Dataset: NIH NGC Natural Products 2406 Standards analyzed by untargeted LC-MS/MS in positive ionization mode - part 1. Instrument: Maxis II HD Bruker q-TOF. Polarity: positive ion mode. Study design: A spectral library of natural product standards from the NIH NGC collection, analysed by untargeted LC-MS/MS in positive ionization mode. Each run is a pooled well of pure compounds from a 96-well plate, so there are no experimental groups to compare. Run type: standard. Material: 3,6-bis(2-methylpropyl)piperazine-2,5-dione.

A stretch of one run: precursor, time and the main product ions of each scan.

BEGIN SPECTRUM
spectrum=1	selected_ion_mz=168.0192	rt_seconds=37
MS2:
70.0000[13]
78.0146[10]
79.0026[22]
91.9925[13]
92.9877[18]
97.0224[9]
100.0015[81]
101.0021[35]
101.9972[49]
102.9958[33]
108.0176[100]
109.0156[41]
120.9562[14]
120.9795[25]
129.0138[12]
134.9902[20]
137.0187[10]
138.0173[20]
138.9917[34]
139.0175[9]
140.9870[19]
152.0001[23]
END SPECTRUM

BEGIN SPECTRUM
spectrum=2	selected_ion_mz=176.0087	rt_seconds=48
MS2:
77.9861[5]
86.0025[26]
86.1094[3]
86.9957[15]
94.9639[4]
94.9870[11]
95.0082[100]
95.9971[15]
104.0141[45]
105.0148[8]
106.0102[4]
107.0026[3]
107.9960[3]
108.1099[7]
116.0054[16]
117.0060[3]
119.9033[3]
120.0505[5]
125.0094[10]
136.9953[8]
137.1523[3]
146.0053[11]
END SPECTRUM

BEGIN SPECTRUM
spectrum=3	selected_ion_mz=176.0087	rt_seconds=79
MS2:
76.9967[6]
77.9753[5]
86.0034[36]
86.9934[20]
95.0086[100]
96.0020[5]
99.0040[3]
103.0629[3]
104.0141[51]
104.9309[2]
106.9993[3]
108.1490[2]
116.0053[23]
125.0099[17]
126.0083[3]
136.9995[3]
137.9281[1]
146.0047[3]
END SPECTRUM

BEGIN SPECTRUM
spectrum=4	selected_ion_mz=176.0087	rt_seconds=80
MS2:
76.9922[5]
78.0116[3]
78.9913[6]
85.9736[3]
86.0031[28]
86.9935[13]
90.0020[2]
94.9847[3]
95.0097[100]
95.1146[2]
96.0013[8]
97.0036[3]
97.9066[2]
99.0038[2]
104.0145[54]
107.0070[4]
107.1106[2]
107.9919[3]
108.9953[3]
116.0055[12]
124.9944[2]
146.0075[4]
END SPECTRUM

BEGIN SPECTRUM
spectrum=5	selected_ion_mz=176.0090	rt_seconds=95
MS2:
74.0134[2]
76.9658[2]
77.0002[2]
77.9959[3]
80.0491[2]
86.0026[22]
86.9921[14]
87.1025[2]
87.9957[3]
95.0087[100]
95.9992[7]
97.0036[3]
97.9984[3]
99.0438[2]
104.0137[41]
116.0056[22]
117.0051[5]
118.9538[2]
118.9890[6]
125.0081[5]
146.0082[3]
156.9831[1]
END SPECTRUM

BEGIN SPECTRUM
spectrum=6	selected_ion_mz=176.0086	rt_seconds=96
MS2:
74.9770[3]
77.0011[2]
86.0041[18]
86.1022[1]
86.9929[9]
87.9016[4]
88.8800[1]
94.9756[3]
95.0090[100]
103.9779[3]
104.0143[37]
107.9885[2]
108.0102[3]
116.0050[9]
116.9946[11]
125.0087[9]
125.1292[1]
126.0092[2]
130.0014[2]
137.0008[2]
146.0070[5]
END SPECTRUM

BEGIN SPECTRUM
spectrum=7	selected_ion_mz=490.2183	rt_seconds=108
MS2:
84.9553[22]
86.0337[20]
107.0168[12]
109.0280[12]
127.0387[15]
129.1257[21]
145.0526[11]
147.1382[13]
174.0846[26]
183.0841[13]
199.0670[13]
219.0276[11]
220.0894[16]
221.1050[26]
237.0282[32]
245.1157[12]
255.0974[100]
260.1384[11]
264.0994[23]
381.0749[12]
430.1853[16]
490.2134[40]
END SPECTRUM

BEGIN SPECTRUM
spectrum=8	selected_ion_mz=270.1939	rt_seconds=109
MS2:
95.0873[8]
97.0646[11]
103.0703[4]
105.0439[7]
109.1031[9]
126.1262[8]
131.0047[8]
135.0826[10]
137.0993[7]
154.1215[17]
155.1248[9]
172.1326[100]
173.1271[9]
177.1133[6]
192.1093[7]
212.1564[6]
END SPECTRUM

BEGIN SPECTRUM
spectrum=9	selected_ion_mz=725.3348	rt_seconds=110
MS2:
73.0283[4]
127.0371[4]
158.9903[3]
182.0340[7]
183.0802[14]
191.0381[5]
192.0498[4]
209.0510[4]
221.1034[6]
255.1001[43]
256.1035[4]
263.1167[4]
264.1065[19]
336.1271[5]
347.1356[7]
365.1453[8]
409.1919[7]
417.1518[4]
490.2183[100]
490.7185[62]
491.2189[13]
509.1948[12]
END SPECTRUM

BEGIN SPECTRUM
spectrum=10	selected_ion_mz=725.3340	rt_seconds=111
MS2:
109.0288[3]
127.0391[6]
158.9973[2]
183.0749[9]
191.0412[6]
200.0434[2]
219.0818[2]
221.1114[3]
237.0239[7]
255.0988[33]
263.1214[3]
264.1039[26]
336.1288[5]
349.1673[2]
365.1487[6]
409.1910[3]
417.1534[6]
430.1941[2]
490.2196[100]
490.7189[47]
491.2232[16]
509.1898[13]
END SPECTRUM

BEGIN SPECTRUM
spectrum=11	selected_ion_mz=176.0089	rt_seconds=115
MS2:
77.9896[3]
86.0035[12]
86.1195[5]
86.9892[13]
94.9154[3]
95.0080[100]
95.1077[3]
96.0000[15]
97.9138[4]
100.9362[3]
104.0129[30]
107.0005[9]
108.0075[3]
116.0060[26]
118.9471[4]
118.9910[4]
125.0104[24]
146.0093[17]
END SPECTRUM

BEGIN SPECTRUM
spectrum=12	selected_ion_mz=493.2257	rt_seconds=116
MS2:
96.0150[5]
118.0659[5]
124.9879[4]
125.0225[6]
126.0255[5]
129.1248[5]
145.0460[4]
213.0379[5]
215.0378[4]
231.0150[4]
264.1132[7]
265.0523[5]
265.1516[4]
266.1463[4]
266.2198[5]
279.1151[9]
296.0739[8]
304.0948[5]
309.0407[6]
322.0762[6]
340.0274[4]
493.2251[100]
END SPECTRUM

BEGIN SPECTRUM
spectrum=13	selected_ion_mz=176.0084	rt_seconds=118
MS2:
69.9841[8]
77.0004[13]
77.0466[3]
86.0033[65]
95.0096[100]
104.0137[54]
108.0113[8]
115.9067[4]
116.0032[49]
118.9463[4]
125.0080[23]
146.0062[13]
155.0093[5]
END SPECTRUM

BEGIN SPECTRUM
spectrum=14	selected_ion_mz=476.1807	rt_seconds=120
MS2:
111.0432[6]
125.0219[54]
126.0272[21]
127.0300[8]
141.0549[13]
155.0358[6]
157.0470[22]
161.0425[6]
193.0818[6]
194.9985[6]
211.0955[18]
212.0984[11]
213.0053[16]
213.0961[6]
229.1057[45]
230.1096[36]
231.0166[25]
231.1110[17]
248.0812[46]
249.0273[17]
257.0851[100]
362.1327[17]
END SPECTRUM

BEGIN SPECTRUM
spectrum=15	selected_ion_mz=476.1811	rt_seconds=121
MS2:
111.0439[12]
113.0605[6]
125.0229[42]
126.0266[20]
139.0393[8]
141.0539[13]
142.0565[8]
157.0472[19]
158.0515[6]
194.9957[10]
211.0957[17]
212.0979[13]
213.0072[23]
229.1061[43]
230.1095[36]
231.0175[22]
231.1116[12]
243.0174[7]
248.0811[38]
249.0260[11]
257.0860[100]
362.1304[14]
END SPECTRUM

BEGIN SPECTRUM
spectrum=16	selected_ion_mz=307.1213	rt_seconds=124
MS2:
74.9306[4]
79.0191[5]
79.0573[5]
85.0274[4]
95.0374[5]
104.0390[4]
110.0361[6]
111.0429[23]
125.0229[96]
126.0282[5]
127.0366[12]
139.0350[5]
141.0545[29]
153.0540[6]
155.0318[8]
155.1047[5]
157.0501[51]
193.0861[5]
211.0942[39]
212.0993[9]
229.1052[100]
230.1070[11]
END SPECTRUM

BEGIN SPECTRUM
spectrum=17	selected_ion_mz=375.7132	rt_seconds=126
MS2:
74.0578[100]
84.0438[20]
98.0691[32]
99.0806[23]
126.1083[22]
127.0958[47]
130.0654[27]
131.0489[28]
131.0688[26]
137.1066[17]
146.0932[17]
155.0900[22]
156.1342[29]
210.1447[17]
264.1457[22]
272.1805[17]
274.1638[33]
275.1290[26]
349.0449[20]
358.1419[19]
370.0477[17]
373.2314[30]
END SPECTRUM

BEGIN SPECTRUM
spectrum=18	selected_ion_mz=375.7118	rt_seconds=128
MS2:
83.0393[20]
86.0979[50]
98.0697[60]
103.0539[18]
117.0549[19]
118.0619[32]
120.0824[100]
127.0966[73]
132.0804[26]
160.0816[19]
160.9924[19]
173.0845[23]
173.1017[43]
176.1016[23]
191.1298[29]
203.0825[30]
215.0468[19]
227.0911[19]
237.1227[27]
274.1445[34]
284.1384[37]
366.7090[20]
END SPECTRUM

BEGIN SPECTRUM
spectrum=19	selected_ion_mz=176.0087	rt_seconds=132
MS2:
76.9995[8]
77.9900[4]
79.0198[2]
85.9656[2]
86.0037[31]
86.9942[5]
87.9950[3]
95.0090[100]
95.1023[2]
96.0079[7]
97.0048[2]
102.9468[4]
104.0138[48]
107.0006[4]
110.0740[2]
116.0068[22]
118.9512[2]
118.9927[4]
120.0071[2]
125.0099[6]
145.8932[2]
146.0060[4]
END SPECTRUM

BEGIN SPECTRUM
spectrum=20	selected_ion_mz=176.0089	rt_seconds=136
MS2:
76.9991[6]
86.0032[25]
86.0668[2]
95.0094[100]
95.9961[6]
96.0149[7]
99.0029[12]
104.0136[55]
105.0145[6]
107.0007[19]
107.9890[3]
113.0215[5]
116.0047[15]
116.9917[4]
126.8303[2]
127.0518[5]
146.0079[14]
END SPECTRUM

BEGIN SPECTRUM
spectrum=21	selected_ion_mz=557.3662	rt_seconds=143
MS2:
72.0793[16]
86.0959[31]
143.1158[16]
170.1232[11]
171.1130[23]
171.1503[32]
179.1120[7]
185.0719[6]
185.1613[10]
189.1192[12]
197.1228[8]
199.1478[18]
213.1575[7]
229.1559[22]
270.1814[16]
293.1139[15]
311.1219[33]
329.1409[9]
359.2339[6]
369.2532[14]
468.3255[15]
557.3672[100]
END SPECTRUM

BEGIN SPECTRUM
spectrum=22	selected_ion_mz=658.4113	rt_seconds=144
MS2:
121.0272[3]
149.0230[3]
151.0393[2]
223.0752[6]
224.0775[3]
247.1107[3]
251.1058[2]
265.1226[6]
266.1265[2]
267.1385[4]
275.1042[5]
276.1081[2]
283.1294[2]
293.1168[33]
294.1205[13]
311.1274[100]
312.1306[39]
313.1320[4]
329.1386[52]
330.1412[20]
331.1419[2]
658.4174[2]
END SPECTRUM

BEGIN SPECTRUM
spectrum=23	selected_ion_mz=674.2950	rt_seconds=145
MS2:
121.0269[2]
149.0238[2]
161.0952[1]
223.0752[5]
227.0704[2]
228.0778[2]
241.0849[2]
247.1098[1]
251.1071[1]
265.1217[4]
266.1219[1]
267.1360[4]
275.1070[3]
283.1314[2]
293.1162[33]
294.1207[6]
311.1271[100]
312.1308[16]
313.1320[1]
329.1380[51]
330.1406[9]
512.1799[2]
END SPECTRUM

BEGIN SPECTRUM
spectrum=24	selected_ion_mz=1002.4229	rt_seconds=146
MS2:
223.0762[3]
265.1208[3]
267.1335[2]
284.1297[2]
293.1186[22]
294.1213[3]
311.0663[2]
311.1268[100]
312.1304[17]
313.1290[2]
329.0869[2]
329.1385[76]
330.0746[2]
330.1434[13]
331.1445[2]
339.1089[5]
339.3417[2]
340.1071[1]
348.1156[5]
357.1182[6]
512.1752[10]
512.6841[5]
END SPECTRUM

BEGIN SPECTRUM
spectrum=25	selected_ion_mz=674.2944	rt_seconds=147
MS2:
121.0271[3]
130.0661[3]
131.0653[1]
149.0212[1]
223.0720[2]
224.0713[1]
227.0716[3]
227.1756[3]
247.1070[4]
251.1074[3]
265.1249[4]
275.1062[4]
283.0966[2]
283.1339[2]
284.1383[2]
293.1153[37]
294.1168[5]
295.1178[2]
311.1264[100]
312.1320[19]
329.1383[50]
330.1409[9]
END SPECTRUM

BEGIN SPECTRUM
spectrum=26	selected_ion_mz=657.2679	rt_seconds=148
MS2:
195.0865[6]
214.0567[4]
241.0854[7]
248.1058[5]
251.1023[6]
255.0639[4]
265.1231[6]
267.1394[6]
268.1427[5]
273.0894[4]
275.1002[4]
283.1347[4]
293.1182[46]
294.1198[21]
295.1232[8]
311.0699[4]
311.1280[100]
312.1306[19]
317.1335[4]
329.0317[4]
329.1391[30]
353.1775[4]
END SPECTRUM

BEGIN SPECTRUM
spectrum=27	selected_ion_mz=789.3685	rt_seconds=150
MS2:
71.0493[6]
79.0205[3]
97.0650[3]
111.0413[7]
131.0839[3]
145.1013[3]
147.1124[3]
153.0522[3]
157.1014[7]
169.1025[3]
195.1173[3]
213.1266[3]
241.1566[3]
269.1523[7]
275.1068[3]
281.1502[6]
283.1683[5]
335.2004[23]
336.2067[8]
353.2097[100]
354.2174[12]
355.2065[3]
END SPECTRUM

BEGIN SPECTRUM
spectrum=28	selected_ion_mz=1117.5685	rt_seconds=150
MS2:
95.0488[10]
97.0657[32]
113.0592[45]
114.0666[9]
115.0757[8]
120.0821[14]
127.0405[12]
145.0487[8]
159.1145[8]
187.0956[9]
233.1617[11]
261.1585[39]
262.1578[9]
275.1114[12]
308.1956[11]
325.1198[9]
325.2167[29]
335.1953[30]
353.2069[36]
371.2211[29]
389.2300[100]
390.2408[13]
END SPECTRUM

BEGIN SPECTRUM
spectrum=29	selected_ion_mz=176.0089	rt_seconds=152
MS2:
76.9966[12]
77.9865[4]
79.9182[3]
86.0024[24]
86.9954[6]
94.9090[4]
95.0090[100]
96.0068[11]
99.0042[3]
103.9969[16]
104.0128[33]
107.0007[10]
108.9915[9]
116.0060[18]
116.1253[7]
118.9520[3]
118.9907[3]
125.0092[25]
138.9748[4]
146.0048[16]
147.0045[5]
172.9956[3]
END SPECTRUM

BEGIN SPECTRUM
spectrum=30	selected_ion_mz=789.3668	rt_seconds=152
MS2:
71.0482[6]
97.0641[12]
105.0690[8]
139.0395[6]
145.0551[5]
157.1023[8]
161.1360[6]
191.1163[5]
211.1509[5]
229.1564[4]
243.1682[8]
251.1582[4]
269.1466[5]
277.0850[8]
281.1529[21]
335.1982[34]
350.1199[4]
351.2182[4]
353.2099[100]
354.2104[15]
461.6945[5]
610.6687[5]
END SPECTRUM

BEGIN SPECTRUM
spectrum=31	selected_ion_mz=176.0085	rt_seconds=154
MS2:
85.9399[6]
86.0045[25]
87.9968[4]
94.9804[7]
95.0091[100]
96.0015[18]
99.0051[5]
101.9813[3]
102.9530[7]
104.0140[34]
107.0017[5]
116.0049[21]
118.9904[9]
125.0099[3]
134.0221[6]
136.9974[6]
138.9704[4]
146.0062[4]
156.9789[4]
END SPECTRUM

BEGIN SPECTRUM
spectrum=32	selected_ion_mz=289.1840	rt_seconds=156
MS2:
79.0120[11]
81.0700[7]
93.0656[12]
95.0357[9]
95.0848[19]
105.0439[12]
105.0727[7]
107.0866[13]
109.0616[8]
109.1014[100]
121.0987[15]
123.1160[14]
129.0054[8]
133.1011[16]
135.1177[47]
137.0944[23]
151.1132[26]
151.1477[23]
175.1458[42]
193.1588[59]
211.1093[8]
211.1685[47]
END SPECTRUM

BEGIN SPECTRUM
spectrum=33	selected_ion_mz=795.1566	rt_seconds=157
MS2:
79.0207[3]
135.0432[3]
139.0384[10]
163.0387[9]
173.0224[2]
181.0482[4]
265.0498[1]
293.0439[2]
295.0580[2]
321.0380[100]
322.0410[17]
323.0506[6]
339.0497[9]
340.0500[2]
519.0916[10]
520.1002[1]
END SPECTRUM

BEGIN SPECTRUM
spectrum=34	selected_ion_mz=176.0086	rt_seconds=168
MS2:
76.9949[5]
77.9874[4]
79.0208[1]
80.0109[2]
86.0016[31]
86.9931[6]
95.0085[100]
95.9951[11]
97.0042[3]
99.0015[3]
99.9878[1]
104.0135[35]
106.9998[4]
109.0238[2]
109.9838[2]
116.0053[13]
116.9414[2]
118.9871[2]
125.0112[6]
138.9735[1]
146.0083[3]
152.9895[2]
END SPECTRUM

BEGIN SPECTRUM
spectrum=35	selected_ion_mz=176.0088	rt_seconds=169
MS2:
76.9986[5]
78.9968[2]
79.0184[2]
86.0032[31]
86.9955[14]
94.9080[2]
95.0090[100]
95.0966[2]
95.9982[9]
102.0172[2]
104.0131[42]
105.0148[3]
113.0191[3]
116.0059[11]
118.9944[2]
119.9951[2]
125.0111[12]
126.0067[2]
129.0075[2]
138.9586[2]
146.0056[11]
154.9697[1]
END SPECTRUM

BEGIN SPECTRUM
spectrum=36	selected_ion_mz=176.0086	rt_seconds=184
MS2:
76.9981[3]
78.9879[3]
84.0860[2]
85.9625[2]
86.0023[38]
86.9919[7]
89.9809[2]
95.0085[100]
95.0957[2]
95.1218[3]
95.9928[6]
97.0011[3]
99.0035[5]
104.0127[43]
109.9926[2]
116.0063[22]
116.9936[4]
118.9503[2]
125.0097[7]
125.9975[2]
138.8683[2]
146.0096[6]
END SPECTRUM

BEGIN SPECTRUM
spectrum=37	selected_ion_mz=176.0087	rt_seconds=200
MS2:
73.9742[2]
76.9998[7]
78.9948[4]
86.0031[11]
86.0403[2]
86.9937[12]
95.0096[100]
96.0007[8]
96.9961[2]
100.0459[2]
100.9990[2]
104.0145[48]
105.0143[3]
108.9958[3]
116.0062[22]
117.9919[3]
120.9610[2]
125.0101[10]
130.0030[2]
136.9998[2]
138.9961[3]
146.0070[4]
END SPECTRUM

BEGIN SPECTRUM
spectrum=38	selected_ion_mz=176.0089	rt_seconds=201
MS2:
76.9986[3]
77.9890[5]
78.0162[2]
78.0545[2]
79.0189[2]
86.0029[15]
86.9881[5]
89.9967[3]
95.0090[100]
95.0440[2]
95.9980[6]
104.0145[47]
105.0183[2]
106.9992[4]
108.0119[2]
109.9866[3]
116.0053[19]
117.9984[2]
120.9613[2]
125.0114[14]
129.9899[2]
146.0078[7]
END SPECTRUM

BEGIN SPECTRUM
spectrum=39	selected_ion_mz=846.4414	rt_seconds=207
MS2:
83.0486[4]
87.0436[2]
91.0486[1]
107.0854[12]
111.0433[4]
119.0853[100]
120.0886[10]
129.0557[7]
131.0175[1]
133.0677[2]
135.0547[2]
135.0804[67]
136.0820[3]
147.0644[5]
281.1373[16]
282.1446[2]
295.1198[2]
415.1165[1]
415.1532[3]
415.2124[81]
416.2152[16]
432.2379[6]
END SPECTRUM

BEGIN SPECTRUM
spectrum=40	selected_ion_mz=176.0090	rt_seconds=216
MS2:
76.9952[6]
86.0032[26]
86.9953[8]
95.0089[100]
95.1294[5]
96.0028[24]
99.0088[3]
104.0131[56]
105.0185[3]
106.9996[5]
107.9893[3]
116.0049[22]
116.1147[3]
116.9973[5]
117.9993[3]
125.0108[13]
136.9507[3]
137.0004[4]
137.9967[3]
146.0054[3]
155.0133[3]
162.0445[5]
END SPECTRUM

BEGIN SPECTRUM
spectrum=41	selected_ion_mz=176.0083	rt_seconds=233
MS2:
77.9845[10]
85.9360[7]
86.0046[39]
86.9841[6]
94.9017[4]
95.0087[100]
95.9989[40]
97.9834[6]
104.0146[67]
106.9953[14]
116.0016[25]
116.9940[6]
125.0097[14]
126.0070[6]
END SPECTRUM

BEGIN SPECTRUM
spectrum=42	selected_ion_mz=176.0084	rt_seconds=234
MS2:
77.9854[5]
86.0038[33]
86.0764[7]
86.9942[10]
87.9952[4]
88.9963[4]
95.0090[100]
95.9838[4]
96.0082[10]
99.0480[2]
102.9533[6]
104.0132[36]
105.0150[4]
109.9852[4]
116.0053[10]
117.9885[6]
125.0089[6]
127.0048[3]
END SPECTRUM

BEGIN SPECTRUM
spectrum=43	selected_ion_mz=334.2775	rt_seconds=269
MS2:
79.0214[23]
101.9497[6]
116.1070[4]
119.9595[4]
172.1723[2]
193.1000[2]
255.1042[2]
256.1418[3]
256.2251[3]
256.2607[100]
257.2091[4]
257.2649[13]
274.2680[3]
END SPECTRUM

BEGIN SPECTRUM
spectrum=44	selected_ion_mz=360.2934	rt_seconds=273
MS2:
71.0853[6]
79.0201[100]
86.0566[4]
94.0752[4]
97.1010[11]
105.0542[4]
109.1067[8]
111.0808[7]
121.0866[7]
121.1020[8]
123.1184[5]
125.0852[4]
142.1228[4]
149.1267[4]
153.1293[3]
153.1648[4]
156.1376[5]
205.1918[6]
241.2722[5]
247.2390[14]
265.2523[11]
282.2782[62]
END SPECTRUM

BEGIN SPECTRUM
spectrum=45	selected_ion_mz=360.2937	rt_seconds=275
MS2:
79.0198[100]
86.0972[11]
97.0621[8]
100.0762[10]
107.0827[9]
109.1007[16]
121.0991[10]
123.1171[9]
123.9387[11]
135.1129[9]
137.1263[7]
140.1394[9]
143.1285[18]
149.1024[11]
163.1486[8]
165.1602[10]
167.1439[9]
209.1778[10]
247.2386[21]
265.2574[30]
282.2783[89]
283.2849[10]
END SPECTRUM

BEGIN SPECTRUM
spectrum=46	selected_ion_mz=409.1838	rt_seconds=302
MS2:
86.0956[4]
87.0286[5]
116.0529[62]
120.9813[4]
128.1429[11]
129.1481[6]
130.0658[5]
148.0199[5]
154.0429[4]
160.0289[5]
162.0439[5]
166.0495[4]
172.1148[100]
173.1062[4]
174.1126[5]
204.0837[46]
225.0058[7]
233.0574[5]
255.0690[4]
339.9649[4]
374.3510[4]
407.0977[6]
END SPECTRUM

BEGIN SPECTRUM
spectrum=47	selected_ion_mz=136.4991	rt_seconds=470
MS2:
86.0036[65]
86.9965[100]
95.0009[35]
96.0033[83]
104.0126[39]
END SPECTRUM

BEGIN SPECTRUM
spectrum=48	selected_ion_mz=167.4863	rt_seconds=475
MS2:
69.9987[13]
78.0153[35]
87.0197[50]
91.9837[30]
99.0112[16]
100.0010[100]
100.9888[23]
101.9970[97]
108.0168[80]
109.0052[27]
111.0029[44]
117.0214[26]
123.9912[13]
138.0188[17]
138.9875[15]
139.9305[21]
145.9234[11]
152.0034[14]
153.9582[13]
154.9305[22]
155.0205[38]
155.9539[12]
END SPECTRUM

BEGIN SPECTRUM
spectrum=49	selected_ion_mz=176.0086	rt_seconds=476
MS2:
74.9761[1]
76.9967[4]
77.9887[3]
86.0021[26]
86.9915[9]
89.9985[1]
94.9821[2]
95.0077[100]
96.0000[13]
104.0134[41]
105.0109[4]
108.9951[1]
116.0047[40]
116.0775[1]
116.9842[1]
117.0044[2]
117.9993[5]
118.9908[2]
120.9676[1]
125.0100[29]
138.9937[2]
146.0052[6]
END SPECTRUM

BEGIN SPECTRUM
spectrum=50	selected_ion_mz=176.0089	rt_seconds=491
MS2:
76.9964[11]
77.9926[3]
79.0238[4]
86.0032[23]
86.9916[10]
87.9871[2]
95.0090[100]
95.9963[6]
96.0076[8]
97.0027[4]
104.0134[38]
105.9368[3]
108.0098[2]
108.9955[3]
116.0048[23]
118.0001[3]
118.9910[3]
125.0101[25]
134.9757[1]
146.0065[3]
156.9832[2]
END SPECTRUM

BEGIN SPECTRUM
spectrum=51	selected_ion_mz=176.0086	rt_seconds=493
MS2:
77.9905[6]
78.0101[4]
86.0050[13]
86.9812[8]
87.9261[4]
95.0089[100]
96.0003[14]
99.9042[3]
101.9329[4]
104.0138[70]
116.0052[33]
116.9687[3]
116.9942[4]
118.0322[5]
125.0093[10]
146.0064[16]
END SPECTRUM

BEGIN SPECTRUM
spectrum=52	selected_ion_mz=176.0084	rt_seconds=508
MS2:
76.9979[23]
77.9900[5]
78.9923[6]
79.0195[4]
85.9019[4]
86.0006[33]
86.9933[16]
87.9928[5]
95.0090[100]
95.9962[9]
99.0059[5]
103.9877[5]
104.0117[27]
105.0087[3]
107.0026[10]
107.9891[4]
108.9956[4]
116.0046[17]
116.9956[11]
124.9011[4]
125.0100[10]
146.0060[18]
END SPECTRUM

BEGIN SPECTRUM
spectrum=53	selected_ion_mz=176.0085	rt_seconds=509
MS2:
76.9959[5]
83.9549[4]
86.0015[11]
86.9941[15]
87.9988[5]
88.0956[2]
95.0094[100]
95.0648[7]
96.0012[24]
96.0981[2]
99.0043[5]
102.9538[3]
104.0144[76]
108.9956[4]
116.0028[34]
125.0119[23]
146.0099[12]
END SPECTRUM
